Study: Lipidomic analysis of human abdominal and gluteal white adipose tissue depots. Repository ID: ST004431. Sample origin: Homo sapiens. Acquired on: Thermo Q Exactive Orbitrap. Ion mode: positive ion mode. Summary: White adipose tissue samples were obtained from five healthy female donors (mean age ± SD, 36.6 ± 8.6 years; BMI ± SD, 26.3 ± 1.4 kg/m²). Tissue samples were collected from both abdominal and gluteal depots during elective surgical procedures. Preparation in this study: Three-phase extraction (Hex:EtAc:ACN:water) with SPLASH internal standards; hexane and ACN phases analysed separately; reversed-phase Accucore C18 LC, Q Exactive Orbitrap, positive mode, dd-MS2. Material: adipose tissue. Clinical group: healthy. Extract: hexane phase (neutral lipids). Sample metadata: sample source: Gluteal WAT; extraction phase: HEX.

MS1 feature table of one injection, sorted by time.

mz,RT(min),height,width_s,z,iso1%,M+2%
970.8431,20.97,6.6e5,10,-,-,-
368.4259,20.97,4.6e5,24,-,-,-
482.4064,20.97,4.5e5,29,-,-,-
955.7720,21.01,7.9e5,16,1,88,-
508.3858,21.01,4.8e5,45,-,-,-
286.2385,21.01,4.6e5,18,-,-,-
526.4326,21.01,4.0e5,24,-,-,-
327.3819,21.01,3.1e5,26,-,-,-
590.5239,21.06,1.1e6,18,-,-,-
927.8987,21.06,7.1e5,10,-,-,-
999.7604,21.06,5.6e5,8,-,-,-
312.3628,21.06,5.6e5,31,-,-,-
447.2792,21.06,4.3e5,16,-,-,-
327.2537,21.06,3.2e5,31,-,-,-
1004.8654,21.10,7.5e5,16,1,72,-
818.7609,21.14,7.0e5,16,-,-,-
452.3231,21.14,7.0e5,66,-,-,-
468.3910,21.14,4.0e5,18,-,-,-
512.4170,21.14,3.8e5,16,-,-,-
818.7242,21.14,3.2e5,16,-,-,-
858.7927,21.19,1.2e6,26,1,63,-
821.7442,21.19,1.0e6,26,-,-,-
910.7345,21.19,7.8e5,13,-,-,-
961.7466,21.19,7.2e5,16,-,-,-
591.5349,21.19,6.2e5,26,-,-,-
663.4550,21.19,5.6e5,53,1,52,-
596.4382,21.19,5.4e5,31,-,-,-
297.2431,21.19,4.9e5,18,-,-,-
488.3955,21.19,4.1e5,26,-,-,-
371.3164,21.19,4.0e5,10,-,-,-
355.2851,21.23,3.6e5,16,-,-,-
419.2481,21.23,3.0e5,21,-,-,-
251.0472,21.23,2.6e5,18,-,-,-
327.0784,21.23,2.2e5,10,-,-,-
966.8475,21.27,9.5e5,13,-,-,-
251.1857,21.27,8.6e5,34,-,-,-
474.3073,21.27,4.3e5,16,-,-,-
332.3313,21.27,3.1e5,18,-,-,-
603.4667,21.45,5.2e5,18,-,-,-
948.8608,21.58,8.5e5,13,-,-,-
875.9780,21.62,1.1e6,13,-,-,-
876.5386,21.62,1.1e6,11,-,-,-
835.7625,21.76,8.2e5,16,-,-,-
851.5877,21.80,8.5e5,18,-,-,-
850.9454,21.84,1.4e6,16,-,-,-
549.4890,21.84,1.3e6,18,-,-,-
552.4120,21.84,5.7e5,110,-,-,-
851.6077,21.89,6.3e5,24,-,-,-
577.4583,21.89,4.6e5,24,-,-,-
752.6400,21.93,3.2e5,29,-,-,-
933.7896,21.98,1.4e6,34,1,68,-
821.7437,21.98,8.2e5,50,-,-,-
550.4925,21.98,4.7e5,21,-,-,-
978.8496,22.02,1.1e6,18,1,93,-
313.2742,22.02,7.4e5,63,-,-,-
817.7667,22.02,5.1e5,16,-,-,-
309.2276,22.02,3.2e5,34,-,-,-
845.7028,22.06,1.2e6,18,1,66,34
941.8350,22.06,8.6e5,26,-,-,-
780.7445,22.06,8.0e5,13,1,67,-
795.7271,22.06,3.7e5,37,-,-,-
395.3644,22.11,1.1e6,641,-,-,-
617.5517,22.11,6.9e5,26,-,-,-
259.1542,22.11,2.5e5,34,-,-,-
959.8045,22.15,1.4e6,16,1,54,-
867.7455,22.15,1.4e6,18,1,75,-
968.8645,22.15,9.1e5,21,1,75,-
563.5405,22.15,9.0e5,21,1,52,-
973.8644,22.15,6.0e5,10,-,-,-
535.5098,22.15,6.0e5,21,1,46,-
589.5208,22.15,4.5e5,13,-,-,-
898.8218,22.15,3.7e5,26,-,-,-
600.5221,22.15,3.0e5,31,-,-,-
408.3692,22.15,2.5e5,24,-,-,-
596.4382,22.20,5.8e5,34,-,-,-
526.4326,22.20,5.3e5,649,-,-,-
791.7521,22.20,5.0e5,10,-,-,-
646.3814,22.20,3.5e5,18,-,-,-
314.2695,22.20,3.2e5,45,-,-,-
283.1908,22.20,2.7e5,24,-,-,-
768.7114,22.20,2.5e5,18,-,-,-
423.1999,22.20,2.5e5,37,-,-,-
813.7329,22.24,1.1e6,13,-,-,-
392.2883,22.24,9.1e5,31,-,-,-
371.3163,22.24,6.7e5,29,-,-,-
508.3859,22.24,6.0e5,63,-,-,-
794.7244,22.24,5.4e5,42,-,-,-
796.7405,22.24,5.4e5,37,-,-,-
394.3534,22.24,5.2e5,45,-,-,-
329.0055,22.24,4.8e5,34,-,-,-
420.3330,22.24,3.1e5,31,-,-,-
809.7436,22.24,3.0e5,13,-,-,-
362.9270,22.24,2.9e5,21,-,-,-
430.9144,22.24,2.8e5,24,-,-,-
340.3581,22.24,2.3e5,29,-,-,-
820.7406,22.28,1.3e6,45,-,-,-
565.5206,22.28,1.1e6,26,1,43,-
937.7482,22.28,7.4e5,24,1,88,-
872.8098,22.28,5.6e5,21,-,-,-
563.5044,22.28,5.5e5,29,-,-,-
355.2848,22.28,4.4e5,26,-,-,-
369.1256,22.28,3.9e5,29,-,-,-
362.2259,22.28,3.9e5,31,-,-,-
636.5560,22.28,2.9e5,18,-,-,-
453.3264,22.28,2.7e5,26,-,-,-
281.2480,22.28,2.7e5,31,-,-,-
291.1960,22.28,2.3e5,18,-,-,-
885.7284,22.33,1.1e6,16,1,67,-
251.0472,22.33,4.7e5,34,-,-,-
639.5775,22.33,3.2e5,24,-,-,-
738.6243,22.33,2.4e5,21,-,-,-
340.2939,22.33,2.0e5,26,-,-,-
469.3946,22.33,1.7e5,21,-,-,-
326.2327,22.33,1.6e5,21,-,-,-
270.2150,22.33,1.6e5,18,-,-,-
820.7778,22.37,9.8e5,16,1,44,-
1071.7733,22.37,8.3e5,11,-,-,-
1002.9007,22.37,6.4e5,13,-,-,-
1020.7835,22.37,5.6e5,11,-,-,-
293.2117,22.37,4.4e5,32,-,-,-
614.4843,22.37,2.7e5,58,-,-,-
451.2312,22.37,2.6e5,24,-,-,-
273.1678,22.37,2.6e5,26,-,-,-
293.1964,22.37,2.4e5,18,-,-,-
460.3656,22.37,2.3e5,24,-,-,-
283.1756,22.37,2.2e5,18,-,-,-
935.8762,22.41,9.1e5,13,-,-,-
971.8838,22.41,8.9e5,16,1,70,-
822.7921,22.41,7.2e5,13,-,-,-
970.8836,22.41,6.7e5,18,-,-,-
286.2382,22.41,4.0e5,47,-,-,-
419.2481,22.41,3.2e5,39,-,-,-
253.2167,22.41,3.0e5,26,-,-,-
610.1848,22.41,2.8e5,26,-,-,-
611.5453,22.41,2.6e5,21,-,-,-
994.7620,22.46,6.1e5,13,1,100,-
424.3640,22.46,3.7e5,55,-,-,-
291.2536,22.46,2.7e5,636,-,-,-
403.2333,22.46,2.7e5,26,-,-,-
255.2323,22.46,2.3e5,18,-,-,-
848.8080,22.50,7.9e5,13,1,76,-
967.7432,22.50,6.9e5,18,-,-,-
330.2648,22.50,2.2e5,21,-,-,-
1045.7657,22.55,7.4e5,18,-,-,-
844.7385,22.55,6.3e5,21,-,-,-
1009.8973,22.55,4.4e5,10,-,-,-
605.4976,22.59,4.3e5,21,-,-,-
396.3679,22.59,3.8e5,45,-,-,-
530.4059,22.59,2.6e5,42,-,-,-
976.8867,22.63,1.0e6,26,1,56,-
327.3820,22.72,4.8e5,53,-,-,-
368.4258,22.72,4.6e5,66,-,-,-
938.8539,22.77,1.2e6,13,1,54,-
865.7686,22.77,6.7e5,21,-,-,-
822.7943,22.77,5.7e5,13,-,-,-
496.4221,22.77,3.3e5,634,-,-,-
354.2855,22.77,2.6e5,74,-,-,-
863.7951,22.81,9.3e5,13,-,-,-
878.5275,22.85,5.1e5,21,-,-,-
950.8728,22.85,5.0e5,19,-,-,-
341.3057,22.85,4.0e5,599,-,-,-
878.9861,22.90,1.1e6,13,-,-,-
879.6812,22.90,1.0e6,11,-,-,-
821.7440,22.90,7.6e5,336,-,-,-
549.4888,22.90,3.5e5,77,-,-,-
1019.7440,22.94,7.0e5,16,-,-,-
640.5896,22.94,2.1e5,24,-,-,-
612.5577,22.99,1.0e6,594,-,-,-
839.7489,22.99,8.2e5,16,1,63,-
941.7282,22.99,8.1e5,19,-,-,-
968.7457,22.99,6.2e5,21,-,-,-
1087.7388,22.99,4.5e5,18,-,-,-
961.8224,22.99,4.3e5,11,-,-,-
281.2481,22.99,4.2e5,605,-,-,-
967.7430,22.99,3.6e5,13,-,-,-
255.2323,22.99,3.4e5,29,-,-,-
611.5459,22.99,2.7e5,299,-,-,-
834.7568,22.99,2.2e5,229,-,-,-
390.3221,22.99,1.8e5,16,-,-,-
439.3831,22.99,1.8e5,21,-,-,-
393.2908,22.99,1.5e5,21,-,-,-
589.5563,23.03,5.9e5,24,1,60,-
1126.9941,23.03,5.5e5,29,-,-,-
943.7326,23.03,5.1e5,19,-,-,-
1045.7651,23.03,3.8e5,16,-,-,-
259.1540,23.03,3.0e5,98,-,-,-
1008.8942,23.07,8.7e5,55,1,78,-
845.8006,23.07,8.2e5,13,1,52,-
638.5733,23.07,7.7e5,660,-,-,-
564.5446,23.07,7.3e5,26,-,-,-
1153.0135,23.07,4.5e5,24,1,94,-
883.8420,23.07,3.7e5,13,-,-,-
399.2516,23.07,2.7e5,576,-,-,-
926.7481,23.12,1.4e6,11,-,-,-
848.8093,23.12,9.7e5,16,1,64,-
915.7179,23.12,5.3e5,13,1,50,-
474.3074,23.12,4.6e5,631,-,-,-
394.3536,23.12,3.6e5,586,-,-,-
527.4359,23.12,2.4e5,389,-,-,-
889.8049,23.12,2.3e5,34,-,-,-
